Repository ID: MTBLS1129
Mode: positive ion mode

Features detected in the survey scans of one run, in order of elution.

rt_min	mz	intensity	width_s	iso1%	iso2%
4.15	894.780	2.3e4	1	-	-
4.15	600.189	2.3e4	1	-	-
4.15	582.357	2.3e4	1	-	-
4.15	604.549	2.3e4	2	-	-
4.15	597.048	2.2e4	1	-	-
4.15	720.613	1.9e4	1	-	-
4.15	503.314	1.8e4	2	-	-
4.15	603.846	1.7e4	2	-	-
4.15	613.705	5.8e4	3	-	-
4.15	903.307	5.1e4	2	63	-
4.15	606.035	4.7e4	3	-	-
4.15	727.046	4.7e4	2	-	-
4.15	613.198	3.9e4	2	-	-
4.15	726.051	3.8e4	2	-	-
4.15	603.695	3.6e4	2	107	-
4.15	728.039	3.1e4	2	-	-
4.15	905.044	3.0e4	1	-	-
4.15	614.198	2.7e4	2	-	-
4.15	734.860	2.5e4	2	-	-
4.15	243.152	2.4e4	7	-	-
4.15	612.348	2.1e4	1	-	-
4.15	731.222	1.8e4	1	-	-
4.16	620.058	4.9e4	2	50	-
4.16	615.889	4.9e4	2	-	-
4.16	914.563	4.7e4	2	-	-
4.16	735.850	4.6e4	2	69	-
4.16	613.054	4.5e4	2	-	-
4.16	736.449	4.3e4	2	66	-
4.16	914.312	4.2e4	2	-	-
4.16	745.254	4.0e4	2	-	-
4.16	915.807	3.8e4	1	-	-
4.16	915.553	3.8e4	2	-	-
4.16	612.557	3.5e4	2	-	-
4.16	531.611	3.4e4	2	-	-
4.16	614.700	3.3e4	2	-	-
4.16	618.704	2.6e4	1	120	-
4.16	530.908	2.4e4	2	-	-
4.16	626.357	2.1e4	2	-	-
4.16	618.353	2.0e4	1	-	-
4.16	538.462	1.9e4	1	-	-
4.16	735.658	1.9e4	2	-	-
4.16	744.654	4.7e4	2	58	-
4.16	745.852	4.7e4	2	-	-
4.16	627.565	4.6e4	2	54	-
4.16	622.724	4.4e4	2	-	-
4.16	746.050	4.2e4	2	-	-
4.16	744.265	4.1e4	2	-	-
4.16	625.210	4.0e4	2	96	-
4.16	754.064	3.9e4	2	-	-
4.16	621.209	3.7e4	2	93	-
4.16	925.574	3.7e4	2	-	-
4.16	926.556	3.2e4	2	-	-
4.16	538.755	3.2e4	1	-	-
4.16	537.761	3.1e4	2	-	-
4.16	925.822	2.9e4	1	-	-
4.16	619.057	2.6e4	2	-	-
4.16	538.044	2.5e4	2	-	-
4.16	534.761	2.5e4	2	-	-
4.16	544.050	2.3e4	1	-	-
4.16	926.308	2.3e4	2	141	-
4.16	627.858	2.1e4	2	-	-
4.16	607.698	2.0e4	1	-	-
4.16	538.329	2.0e4	3	-	-
4.17	631.389	5.8e4	2	-	-
4.17	753.661	5.7e4	2	-	-
4.17	628.211	5.1e4	3	56	-
4.17	752.671	4.7e4	2	-	-
4.17	632.712	4.5e4	2	57	-
4.17	630.070	4.4e4	2	142	-
4.17	761.680	4.2e4	2	-	-
4.17	631.570	4.1e4	2	-	-
4.17	936.578	3.9e4	2	-	-
4.17	543.623	3.8e4	1	-	-
4.17	634.723	3.8e4	2	74	-
4.17	936.326	3.7e4	2	-	-
4.17	635.384	3.5e4	3	-	-
4.17	620.710	3.4e4	3	113	-
4.17	544.901	3.3e4	2	-	-
4.17	937.568	3.2e4	2	-	-
4.17	550.763	3.2e4	2	-	-
4.17	937.815	3.2e4	2	-	-
4.17	538.610	3.2e4	2	-	-
4.17	634.886	3.1e4	2	89	-
4.17	635.072	3.1e4	2	-	-
4.17	626.208	3.1e4	1	86	-
4.17	627.383	2.9e4	2	115	-
4.17	762.866	2.9e4	2	-	-
4.17	752.470	2.9e4	2	-	-
4.17	625.374	2.7e4	2	104	-
4.17	549.070	2.5e4	2	-	-
4.17	544.614	2.0e4	1	-	-
4.17	636.362	1.8e4	2	-	-
4.17	762.668	4.7e4	2	-	-
4.17	549.774	4.4e4	2	-	-
4.17	771.265	4.4e4	2	-	-
4.17	550.626	4.3e4	2	-	-
4.17	549.916	4.3e4	2	-	-
4.17	642.228	3.9e4	2	-	-
4.17	761.471	3.8e4	2	-	-
4.17	640.216	3.7e4	2	-	-
4.17	543.482	3.7e4	2	-	-
4.17	763.459	3.4e4	2	-	-
4.17	762.266	3.3e4	2	-	-
4.17	947.335	3.2e4	2	62	-
4.17	947.581	3.2e4	2	-	-
4.17	753.459	3.1e4	2	-	-
4.17	642.716	3.0e4	2	-	-
4.17	643.715	3.0e4	3	-	-
4.17	958.334	2.8e4	2	85	-
4.17	637.400	2.8e4	2	118	-
4.17	948.571	2.7e4	2	57	-
4.17	556.344	2.7e4	2	-	-
4.17	639.717	2.7e4	1	115	-
4.17	551.338	2.6e4	1	-	-
4.17	551.185	2.5e4	2	-	-
4.17	549.217	2.5e4	2	-	-
4.17	553.071	2.3e4	1	-	-
4.17	629.068	2.2e4	2	-	-
4.17	636.568	2.2e4	2	-	-
4.17	627.209	2.2e4	2	-	-
4.17	541.049	2.2e4	2	-	-
4.17	755.057	2.0e4	1	-	-
4.17	551.464	1.9e4	2	-	-
4.17	648.373	1.5e4	2	107	-
4.18	644.907	5.7e4	2	75	-
4.18	646.561	5.5e4	2	68	-
4.18	556.771	5.3e4	2	-	-
4.18	652.412	5.2e4	2	-	-
4.18	771.472	4.7e4	2	50	-
4.18	556.919	4.4e4	2	-	-
4.18	762.466	4.4e4	2	-	-
4.18	770.477	4.1e4	2	-	-
4.18	562.639	3.9e4	2	-	-
4.18	646.396	3.5e4	2	179	-
4.18	642.073	3.4e4	2	50	-
4.18	550.484	3.3e4	2	-	-
4.18	644.736	3.3e4	2	-	-
4.18	553.773	3.1e4	2	-	-
4.18	771.073	3.1e4	2	-	-
4.18	780.474	2.9e4	2	-	-
4.18	563.348	2.8e4	2	-	-
4.18	779.084	2.8e4	2	-	-
4.18	643.060	2.8e4	2	-	-
4.18	656.732	2.7e4	2	65	-
4.18	958.589	2.6e4	2	-	-
4.18	562.775	2.6e4	2	-	-
4.18	656.906	2.4e4	2	-	-
4.18	560.618	2.3e4	2	-	-
4.18	959.580	2.2e4	2	86	-
4.18	561.930	2.2e4	2	-	-
4.18	649.872	2.2e4	1	-	-
4.18	553.921	2.2e4	2	-	-
4.18	647.720	2.1e4	2	-	-
4.18	775.445	1.8e4	2	-	-
4.18	648.720	1.7e4	1	117	-
4.18	780.870	1.7e4	1	-	-
4.18	644.076	1.6e4	1	-	-
4.18	564.470	1.6e4	1	-	-
4.18	553.484	1.4e4	1	-	-
4.18	653.897	5.2e4	2	69	-
4.18	652.904	5.1e4	2	149	-
4.18	661.234	5.0e4	2	-	-
4.18	659.749	4.9e4	2	-	-
4.18	652.245	4.9e4	2	106	-
4.18	562.492	4.6e4	2	-	-
4.18	562.349	4.6e4	2	-	-
4.18	569.348	4.5e4	2	-	-
4.18	660.242	4.5e4	2	115	-
4.18	563.202	4.2e4	2	-	-
4.18	556.057	4.1e4	2	-	-
4.18	653.729	4.0e4	2	130	-
4.18	780.077	4.0e4	2	-	-
4.18	568.929	3.9e4	2	-	-
4.18	563.058	3.9e4	2	-	-
4.18	780.279	3.8e4	2	-	-
4.18	556.203	3.5e4	2	-	-
4.18	650.226	3.5e4	3	-	-
4.18	562.927	3.5e4	2	-	-
4.18	789.081	3.1e4	2	-	-
4.18	788.885	3.1e4	2	-	-
4.18	654.723	2.9e4	2	-	-
4.18	567.932	2.9e4	3	-	-
4.18	649.578	2.9e4	2	-	-
4.18	657.731	2.8e4	2	-	-
4.18	563.911	2.7e4	2	-	-
4.18	969.347	2.5e4	2	77	-
4.18	560.769	2.4e4	2	-	-
4.18	970.586	2.3e4	2	-	-
4.18	789.284	2.3e4	2	-	-
4.18	980.351	2.3e4	2	-	-
4.18	781.269	2.3e4	2	-	-
4.18	771.667	2.2e4	2	-	-
4.18	970.839	2.1e4	2	-	-
4.18	779.486	2.0e4	1	-	-
4.18	788.684	1.9e4	1	-	-
4.18	568.227	1.8e4	2	-	-
4.19	660.404	5.3e4	3	89	-
4.19	659.581	5.2e4	2	53	-
4.19	568.782	5.2e4	2	-	-
4.19	568.641	5.0e4	2	-	-
